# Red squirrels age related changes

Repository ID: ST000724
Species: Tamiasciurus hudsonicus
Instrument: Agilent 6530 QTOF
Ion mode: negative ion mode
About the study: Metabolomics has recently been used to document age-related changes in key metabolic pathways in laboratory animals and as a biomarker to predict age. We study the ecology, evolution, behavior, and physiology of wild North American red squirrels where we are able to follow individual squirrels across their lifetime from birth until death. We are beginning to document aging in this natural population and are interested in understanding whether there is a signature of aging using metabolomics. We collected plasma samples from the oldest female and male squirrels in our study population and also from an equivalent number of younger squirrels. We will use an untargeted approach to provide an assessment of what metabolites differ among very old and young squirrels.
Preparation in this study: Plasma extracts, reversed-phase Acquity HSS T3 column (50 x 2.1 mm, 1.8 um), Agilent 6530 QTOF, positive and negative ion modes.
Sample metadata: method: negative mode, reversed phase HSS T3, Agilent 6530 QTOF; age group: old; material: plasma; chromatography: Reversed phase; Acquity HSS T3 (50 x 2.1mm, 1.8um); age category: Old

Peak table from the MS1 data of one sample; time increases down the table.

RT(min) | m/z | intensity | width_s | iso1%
4.07 | 230.996 | 4.6e3 | 8 | 11
4.07 | 355.067 | 1.7e3 | 5 | -
4.08 | 308.053 | 1.4e3 | 7 | -
4.09 | 343.021 | 2.8e3 | 6 | 18
4.10 | 307.044 | 9.9e3 | 11 | -
4.10 | 162.839 | 7.4e3 | 14 | -
4.10 | 571.132 | 4.9e3 | 4 | 37
4.10 | 331.103 | 2.3e3 | 7 | 18
4.10 | 593.113 | 2.1e3 | 4 | 33
4.10 | 321.072 | 2.0e3 | 6 | 18
4.10 | 375.033 | 1.6e3 | 9 | -
4.11 | 164.836 | 2.4e3 | 13 | -
4.11 | 197.022 | 1.5e3 | 15 | -
4.12 | 196.011 | 8.5e3 | 6 | -
4.15 | 151.040 | 1.9e3 | 10 | -
4.16 | 137.024 | 7.0e3 | 6 | 11
4.18 | 215.033 | 1.6e3 | 15 | -
4.21 | 265.075 | 2.2e3 | 9 | -
4.25 | 178.977 | 2.2e3 | 68 | -
4.25 | 164.929 | 1.5e3 | 23 | -
4.26 | 260.993 | 3.1e3 | 7 | -
4.27 | 247.028 | 8.5e3 | 10 | -
4.28 | 227.103 | 2.4e3 | 6 | -
4.28 | 279.055 | 2.1e3 | 12 | -
4.28 | 259.995 | 5.8e3 | 17 | -
4.32 | 260.991 | 3.1e3 | 13 | -
4.33 | 222.077 | 6.9e3 | 5 | 12
4.36 | 189.076 | 1.9e3 | 9 | -
4.36 | 180.973 | 1.5e3 | 62 | -
4.36 | 337.052 | 1.4e3 | 6 | -
4.38 | 305.033 | 2.1e3 | 11 | 18
4.38 | 158.082 | 7.1e3 | 7 | 9
4.40 | 295.048 | 1.4e3 | 9 | -
4.46 | 281.100 | 4.3e3 | 8 | -
4.46 | 289.897 | 1.4e3 | 8 | -
4.48 | 145.043 | 2.2e3 | 5 | -
4.49 | 187.014 | 5.0e3 | 10 | -
4.50 | 189.011 | 1.9e3 | 8 | -
4.50 | 254.928 | 1.7e3 | 7 | -
4.50 | 171.066 | 1.6e3 | 5 | -
4.50 | 265.035 | 1.4e3 | 9 | -
4.54 | 204.030 | 2.8e3 | 7 | 20
4.56 | 205.839 | 2.3e3 | 53 | -
4.63 | 300.019 | 2.1e3 | 16 | -
4.64 | 345.123 | 1.9e3 | 6 | -
4.64 | 335.091 | 1.8e3 | 3 | -
4.70 | 190.927 | 1.5e3 | 16 | -
4.72 | 259.129 | 6.1e3 | 7 | 18
4.72 | 131.071 | 2.4e3 | 6 | -
4.72 | 310.983 | 1.6e3 | 8 | -
4.76 | 182.045 | 2.7e3 | 6 | -
4.77 | 203.002 | 5.5e3 | 6 | -
4.78 | 138.056 | 4.4e3 | 6 | -
4.81 | 249.088 | 1.9e3 | 7 | -
4.83 | 401.110 | 1.5e3 | 5 | -
4.83 | 258.997 | 4.9e3 | 4 | -
4.84 | 151.039 | 2.1e3 | 5 | -
4.84 | 189.011 | 1.6e3 | 7 | -
4.84 | 254.931 | 1.5e3 | 5 | -
4.85 | 187.014 | 4.1e3 | 12 | -
4.85 | 158.081 | 1.9e3 | 6 | -
4.85 | 254.928 | 1.5e3 | 5 | -
4.86 | 281.100 | 5.2e3 | 6 | 15
4.87 | 313.092 | 2.7e3 | 6 | -
4.87 | 398.083 | 1.5e3 | 8 | 29
4.88 | 291.894 | 3.4e3 | 8 | -
4.88 | 305.920 | 1.4e3 | 8 | -
4.89 | 289.897 | 3.7e3 | 8 | -
4.89 | 314.025 | 1.6e3 | 8 | -
4.89 | 400.902 | 1.5e3 | 8 | -
4.90 | 308.113 | 6.5e3 | 6 | 22
4.90 | 255.822 | 6.2e3 | 9 | -
4.91 | 257.819 | 5.9e3 | 9 | -
4.91 | 437.050 | 1.8e3 | 7 | -
4.92 | 195.810 | 6.7e3 | 4 | -
4.92 | 303.924 | 2.1e3 | 9 | -
4.92 | 179.173 | 1.9e3 | 7 | -
4.93 | 197.808 | 8.6e3 | 5 | -
4.93 | 199.804 | 3.9e3 | 5 | -
4.93 | 580.132 | 2.1e3 | 5 | 33
4.93 | 259.816 | 2.1e3 | 10 | -
4.93 | 398.905 | 2.1e3 | 8 | -
4.93 | 531.136 | 1.8e3 | 6 | -
4.93 | 236.009 | 9.2e3 | 8 | 13
4.93 | 134.061 | 6.5e3 | 7 | 15
4.93 | 342.887 | 4.2e3 | 6 | -
4.93 | 308.008 | 2.1e3 | 8 | 19
4.93 | 557.261 | 1.7e3 | 4 | 33
4.93 | 447.078 | 1.6e3 | 6 | 31
4.94 | 165.020 | 2.7e3 | 7 | -
4.94 | 189.076 | 2.2e3 | 9 | -
4.95 | 261.045 | 2.1e3 | 9 | -
4.97 | 259.007 | 2.1e3 | 3 | -
4.98 | 160.842 | 8.0e3 | 15 | -
4.98 | 164.836 | 2.6e3 | 14 | -
5.02 | 369.083 | 2.7e3 | 5 | 23
5.03 | 287.023 | 4.7e3 | 8 | -
5.04 | 343.104 | 2.2e3 | 8 | 18
5.07 | 151.040 | 4.5e3 | 5 | -
5.07 | 121.029 | 4.2e3 | 5 | 11
